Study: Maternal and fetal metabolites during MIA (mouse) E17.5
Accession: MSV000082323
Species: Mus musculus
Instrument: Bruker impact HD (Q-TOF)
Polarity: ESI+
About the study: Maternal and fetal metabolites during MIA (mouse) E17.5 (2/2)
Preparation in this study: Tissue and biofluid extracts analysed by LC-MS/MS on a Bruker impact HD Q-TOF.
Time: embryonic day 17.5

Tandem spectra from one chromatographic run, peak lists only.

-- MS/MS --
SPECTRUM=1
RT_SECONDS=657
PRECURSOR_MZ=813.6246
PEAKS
[124.9977, 25]
[146.9806, 35]
[184.0727, 999]
[185.0768, 49]
[809.5851, 105]
[810.5971, 220]
[811.6061, 118]
[811.6697, 29]
[813.6245, 134]

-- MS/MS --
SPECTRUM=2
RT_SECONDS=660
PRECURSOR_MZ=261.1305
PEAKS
[196.0102, 86]
[243.8905, 105]
[244.0965, 153]
[254.9061, 79]
[261.1321, 999]

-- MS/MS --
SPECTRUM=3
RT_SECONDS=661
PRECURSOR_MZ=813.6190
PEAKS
[86.0953, 20]
[124.9983, 39]
[146.9792, 28]
[184.0735, 999]
[185.0760, 42]
[626.5201, 30]
[809.5840, 76]
[810.5962, 213]
[811.5991, 89]
[813.6224, 66]

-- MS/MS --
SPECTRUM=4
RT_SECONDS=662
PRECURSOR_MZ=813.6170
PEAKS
[124.9993, 39]
[146.9804, 33]
[184.0731, 999]
[185.0756, 45]
[626.5137, 31]
[750.5191, 23]
[809.5850, 94]
[810.5927, 138]
[811.5968, 56]
[813.6132, 81]

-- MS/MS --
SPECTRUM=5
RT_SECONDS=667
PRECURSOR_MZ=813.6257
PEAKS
[86.0977, 29]
[87.1015, 23]
[124.9989, 39]
[146.9842, 59]
[184.0733, 999]
[185.0753, 52]
[627.5347, 21]
[750.5241, 25]
[809.5027, 25]
[809.5866, 68]
[810.5991, 193]
[811.6028, 91]
[813.6192, 93]

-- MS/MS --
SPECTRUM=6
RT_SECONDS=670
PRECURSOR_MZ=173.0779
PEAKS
[130.0600, 121]
[155.0643, 41]
[173.0781, 999]

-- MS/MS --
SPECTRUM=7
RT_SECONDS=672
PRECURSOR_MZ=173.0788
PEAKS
[130.0639, 339]
[155.1385, 90]
[173.0789, 999]

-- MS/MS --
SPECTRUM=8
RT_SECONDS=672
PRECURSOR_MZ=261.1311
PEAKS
[80.9484, 168]
[116.9716, 108]
[151.1225, 71]
[161.0914, 89]
[175.0345, 101]
[184.8905, 93]
[191.1289, 63]
[201.0441, 89]
[211.8840, 97]
[233.1078, 78]
[244.1066, 82]
[247.0862, 198]
[252.9054, 82]
[261.1286, 999]

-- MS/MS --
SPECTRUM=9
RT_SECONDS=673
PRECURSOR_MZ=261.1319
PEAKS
[118.0810, 97]
[123.0939, 62]
[123.9450, 103]
[150.0695, 87]
[177.9953, 72]
[202.0333, 44]
[203.0535, 59]
[231.9957, 78]
[261.1290, 999]

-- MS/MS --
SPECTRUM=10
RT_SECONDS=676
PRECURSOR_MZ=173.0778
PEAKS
[130.0601, 220]
[159.1061, 57]
[173.0775, 999]

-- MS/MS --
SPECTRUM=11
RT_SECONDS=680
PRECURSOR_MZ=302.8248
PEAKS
[128.9544, 448]
[142.9724, 344]
[162.0139, 327]
[162.9062, 448]
[184.8895, 999]
[212.2449, 861]
[218.1024, 310]
[220.1331, 827]
[235.1300, 431]
[253.1104, 344]
[254.8725, 327]
[260.0624, 241]
[260.8359, 327]
[261.1709, 482]
[266.0641, 465]
[274.1556, 276]
[282.1581, 620]
[284.8043, 362]
[301.1693, 362]

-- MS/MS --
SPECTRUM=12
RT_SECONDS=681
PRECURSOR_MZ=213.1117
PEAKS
[126.0917, 63]
[168.0887, 117]
[171.0896, 105]
[213.1129, 999]

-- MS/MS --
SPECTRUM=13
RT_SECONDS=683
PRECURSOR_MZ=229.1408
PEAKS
[80.9463, 85]
[119.9714, 65]
[142.9863, 75]
[147.0914, 92]
[149.0703, 130]
[181.9356, 68]
[184.8844, 126]
[186.9842, 95]
[188.9407, 41]
[189.1137, 61]
[204.9870, 65]
[213.1084, 82]
[229.1394, 999]

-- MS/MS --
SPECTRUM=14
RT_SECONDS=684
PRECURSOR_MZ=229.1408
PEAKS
[112.9553, 95]
[135.9723, 92]
[141.9817, 101]
[158.9637, 55]
[163.9613, 89]
[184.8606, 82]
[184.8886, 55]
[188.0765, 98]
[188.9869, 98]
[190.1047, 89]
[204.9524, 79]
[213.1118, 70]
[229.1428, 999]

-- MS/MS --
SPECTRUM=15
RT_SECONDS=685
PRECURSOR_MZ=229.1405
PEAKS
[141.9850, 642]
[148.0858, 309]
[149.0756, 999]
[161.1018, 523]
[163.9598, 737]
[168.9315, 452]
[186.9797, 262]
[188.8781, 476]
[189.1311, 476]
[211.0789, 523]
[227.2055, 547]

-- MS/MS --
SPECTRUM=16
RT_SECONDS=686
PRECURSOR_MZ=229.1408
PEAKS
[90.9748, 60]
[145.9474, 25]
[148.0850, 117]
[149.0681, 62]
[163.9586, 44]
[165.9621, 64]
[179.9780, 87]
[187.9843, 57]
[188.9120, 48]
[229.1387, 999]

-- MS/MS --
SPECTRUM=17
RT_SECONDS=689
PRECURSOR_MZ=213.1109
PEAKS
[171.9522, 61]
[195.1238, 58]
[213.1134, 999]

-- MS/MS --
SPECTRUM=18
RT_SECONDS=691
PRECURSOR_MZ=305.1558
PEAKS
[80.9492, 118]
[91.0559, 126]
[134.0849, 126]
[143.0596, 114]
[168.0438, 130]
[201.0101, 106]
[212.1885, 86]
[213.2405, 86]
[236.9851, 90]
[269.8542, 86]
[272.1042, 130]
[303.1086, 53]
[303.1471, 65]
[303.1739, 65]
[303.3114, 94]
[305.1581, 999]

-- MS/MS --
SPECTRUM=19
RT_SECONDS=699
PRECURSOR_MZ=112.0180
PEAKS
[97.0073, 999]
[100.0128, 496]
[102.9532, 132]
[106.0142, 317]
[107.0145, 221]
[109.0172, 490]
[110.0155, 203]

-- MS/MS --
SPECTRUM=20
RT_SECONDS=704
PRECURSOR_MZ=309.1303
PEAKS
[80.9478, 129]
[137.0705, 75]
[138.8988, 62]
[151.0098, 87]
[173.0145, 175]
[184.8949, 54]
[233.1089, 79]
[250.0248, 83]
[270.2750, 112]
[307.2249, 100]
[309.1302, 999]

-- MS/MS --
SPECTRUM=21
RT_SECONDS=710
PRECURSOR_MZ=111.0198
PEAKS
[88.0023, 356]
[88.9982, 534]
[96.0090, 267]
[97.0092, 930]
[99.9164, 148]
[101.0112, 237]
[106.0138, 950]
[109.0196, 999]
[111.0224, 317]

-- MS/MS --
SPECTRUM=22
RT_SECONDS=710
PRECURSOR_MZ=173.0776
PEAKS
[130.1744, 43]
[133.9266, 52]
[157.0846, 32]
[173.0780, 999]

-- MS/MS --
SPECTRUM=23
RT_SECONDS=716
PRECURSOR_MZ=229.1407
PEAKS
[119.9729, 40]
[129.9710, 90]
[142.0986, 28]
[149.0654, 60]
[160.9700, 60]
[184.0132, 58]
[184.0798, 73]
[186.0916, 75]
[186.9794, 53]
[229.1391, 999]

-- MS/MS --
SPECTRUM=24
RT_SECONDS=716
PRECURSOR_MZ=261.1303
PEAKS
[80.9466, 53]
[98.1276, 28]
[147.0965, 50]
[152.1081, 78]
[175.0634, 75]
[184.0414, 58]
[201.0464, 55]
[205.0955, 43]
[232.1263, 38]
[236.1433, 40]
[242.7633, 28]
[242.9992, 55]
[245.0652, 48]
[254.9021, 73]
[261.1303, 999]

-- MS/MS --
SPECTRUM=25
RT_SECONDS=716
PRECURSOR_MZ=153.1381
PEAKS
[125.1086, 52]
[153.1374, 999]

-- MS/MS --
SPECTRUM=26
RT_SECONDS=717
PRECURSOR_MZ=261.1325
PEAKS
[80.9441, 73]
[90.9753, 57]
[142.1561, 39]
[205.1129, 73]
[216.1500, 42]
[227.9811, 52]
[228.8983, 49]
[261.1313, 999]

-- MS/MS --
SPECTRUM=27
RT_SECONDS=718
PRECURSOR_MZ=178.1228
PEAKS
[89.0572, 66]
[119.0469, 106]
[135.0905, 87]
[135.9230, 102]
[153.9336, 164]
[178.1197, 999]

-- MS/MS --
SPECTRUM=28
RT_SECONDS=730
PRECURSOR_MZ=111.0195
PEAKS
[88.0042, 413]
[97.0085, 999]
[100.0146, 391]
[106.0137, 413]
[109.0192, 684]
[111.0200, 250]

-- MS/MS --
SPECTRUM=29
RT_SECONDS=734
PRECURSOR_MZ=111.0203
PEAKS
[100.0109, 228]
[106.0165, 999]
[109.0216, 936]

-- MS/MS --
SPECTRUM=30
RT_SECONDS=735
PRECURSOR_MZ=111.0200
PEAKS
[88.0022, 716]
[97.0104, 999]

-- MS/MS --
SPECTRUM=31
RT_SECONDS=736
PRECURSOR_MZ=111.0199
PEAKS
[97.0105, 999]
[100.0132, 523]
[106.0129, 177]
[109.0201, 859]

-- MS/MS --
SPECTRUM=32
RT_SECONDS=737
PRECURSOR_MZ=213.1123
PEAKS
[130.0850, 61]
[171.1005, 89]
[172.0677, 73]
[213.1130, 999]

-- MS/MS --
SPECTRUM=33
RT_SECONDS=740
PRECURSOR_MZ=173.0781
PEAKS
[128.1075, 34]
[130.0603, 95]
[131.0622, 38]
[173.0770, 999]

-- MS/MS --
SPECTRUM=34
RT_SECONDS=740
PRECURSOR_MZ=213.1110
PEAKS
[119.0609, 87]
[140.0417, 112]
[172.0865, 50]
[173.0938, 95]
[213.1111, 999]

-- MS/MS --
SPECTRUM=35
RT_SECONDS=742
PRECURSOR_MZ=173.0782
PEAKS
[130.0616, 101]
[133.0781, 69]
[151.9427, 54]
[173.0780, 999]

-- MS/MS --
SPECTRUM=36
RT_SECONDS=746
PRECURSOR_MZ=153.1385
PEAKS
[126.0677, 31]
[153.1389, 999]

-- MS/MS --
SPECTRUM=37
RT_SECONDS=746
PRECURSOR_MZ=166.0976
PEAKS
[87.0613, 140]
[124.0865, 739]
[125.0867, 140]
[148.0998, 45]
[149.0197, 75]
[150.0695, 113]
[166.0992, 999]

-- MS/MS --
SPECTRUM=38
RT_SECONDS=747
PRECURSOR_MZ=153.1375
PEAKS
[96.0775, 38]
[112.0725, 27]
[153.1371, 999]

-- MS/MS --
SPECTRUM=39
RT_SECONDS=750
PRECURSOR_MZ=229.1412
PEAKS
[119.9752, 77]
[121.9704, 48]
[129.9694, 50]
[142.9869, 40]
[145.9471, 31]
[149.8843, 86]
[159.9741, 67]
[163.9631, 159]
[164.0847, 48]
[173.0728, 44]
[189.1039, 63]
[189.8945, 67]
[211.1198, 40]
[229.1417, 999]

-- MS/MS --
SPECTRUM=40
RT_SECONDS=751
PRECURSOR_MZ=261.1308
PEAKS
[164.0918, 68]
[170.9985, 62]
[184.8828, 65]
[190.9851, 68]
[192.9635, 75]
[194.0036, 101]
[203.1045, 72]
[223.0551, 72]
[231.1556, 75]
[233.9008, 65]
[238.8582, 124]
[238.8866, 72]
[243.1159, 81]
[243.8653, 72]
[261.1296, 999]

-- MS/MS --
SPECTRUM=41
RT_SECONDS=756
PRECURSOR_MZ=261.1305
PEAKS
[80.9508, 54]
[90.9731, 30]
[133.9805, 45]
[184.8911, 56]
[200.0682, 49]
[207.1012, 42]
[212.0142, 61]
[220.8714, 42]
[221.1091, 75]
[221.1684, 40]
[261.1295, 999]

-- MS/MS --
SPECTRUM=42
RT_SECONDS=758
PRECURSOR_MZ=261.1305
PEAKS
[80.9478, 46]
[90.9754, 192]
[135.0017, 63]
[151.9240, 51]
[164.1602, 91]
[204.1576, 91]
[206.1225, 35]
[227.0593, 53]
[234.8995, 68]
[261.1312, 999]

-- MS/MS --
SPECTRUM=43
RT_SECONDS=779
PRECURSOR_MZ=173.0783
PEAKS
[130.0591, 145]
[169.9486, 56]
[173.0771, 999]

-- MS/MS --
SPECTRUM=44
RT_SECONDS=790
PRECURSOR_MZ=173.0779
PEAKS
[130.0591, 105]
[173.0789, 999]

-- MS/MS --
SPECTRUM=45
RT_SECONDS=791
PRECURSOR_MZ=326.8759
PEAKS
[90.9744, 999]
[108.9722, 134]
[156.9378, 87]
[158.9641, 759]
[187.2215, 134]
[199.0807, 92]
[208.9132, 106]
[210.8839, 87]
[216.8987, 193]
[228.8893, 69]
[239.1389, 87]
[242.8307, 55]
[243.8834, 299]
[260.9655, 101]
[261.8985, 506]
[263.8964, 180]
[267.0618, 110]
[279.8973, 134]
[282.2733, 101]
[284.8850, 138]
[285.1447, 74]
[287.9969, 78]
[299.0465, 78]
[325.1011, 74]
[325.1284, 120]
[325.2354, 83]

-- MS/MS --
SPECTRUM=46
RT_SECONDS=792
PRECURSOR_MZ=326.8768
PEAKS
[90.9761, 960]
[116.9706, 138]
[132.9855, 81]
[133.9830, 85]
[158.9637, 999]
[162.0094, 150]
[188.9025, 69]
[208.9121, 61]
[228.8894, 88]
[229.8162, 127]
[231.1243, 104]
[233.8928, 73]
[238.8777, 104]
[243.8792, 69]
[247.8739, 100]
[257.8915, 77]
[258.1138, 65]
[258.8122, 81]
[258.8980, 161]
[260.9528, 96]
[261.8917, 154]
[263.7646, 65]
[279.8752, 92]
[281.8635, 96]
[281.8894, 108]
[284.9103, 58]
[299.1862, 96]
[304.9902, 138]

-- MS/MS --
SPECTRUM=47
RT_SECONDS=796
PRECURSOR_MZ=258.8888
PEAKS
[90.9761, 999]
[104.0084, 145]
[125.0814, 134]
[140.9016, 87]
[170.9960, 174]
[171.0900, 128]
[190.0208, 134]
[190.9048, 99]
[214.1084, 116]
[216.9889, 93]
[257.1800, 250]

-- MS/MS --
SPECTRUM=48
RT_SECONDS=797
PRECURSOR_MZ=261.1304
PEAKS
[162.9749, 57]
[184.0419, 34]
[202.9425, 30]
[212.8827, 49]
[220.8737, 25]
[238.0022, 40]
[261.1317, 999]

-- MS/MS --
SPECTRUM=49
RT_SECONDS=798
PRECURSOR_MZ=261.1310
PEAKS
[90.9770, 411]
[145.0593, 87]
[161.0954, 104]
[203.0987, 74]
[219.1367, 91]
[230.8582, 52]
[231.9051, 104]
[233.8953, 87]
[238.0053, 82]
[259.1090, 78]
[259.1532, 160]
[261.1307, 999]

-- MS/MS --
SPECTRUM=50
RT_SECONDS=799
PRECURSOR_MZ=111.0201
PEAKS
[97.0111, 999]
[98.0078, 557]

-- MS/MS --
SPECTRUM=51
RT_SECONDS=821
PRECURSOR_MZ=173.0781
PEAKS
[90.9763, 108]
[130.0628, 75]
[173.0792, 999]
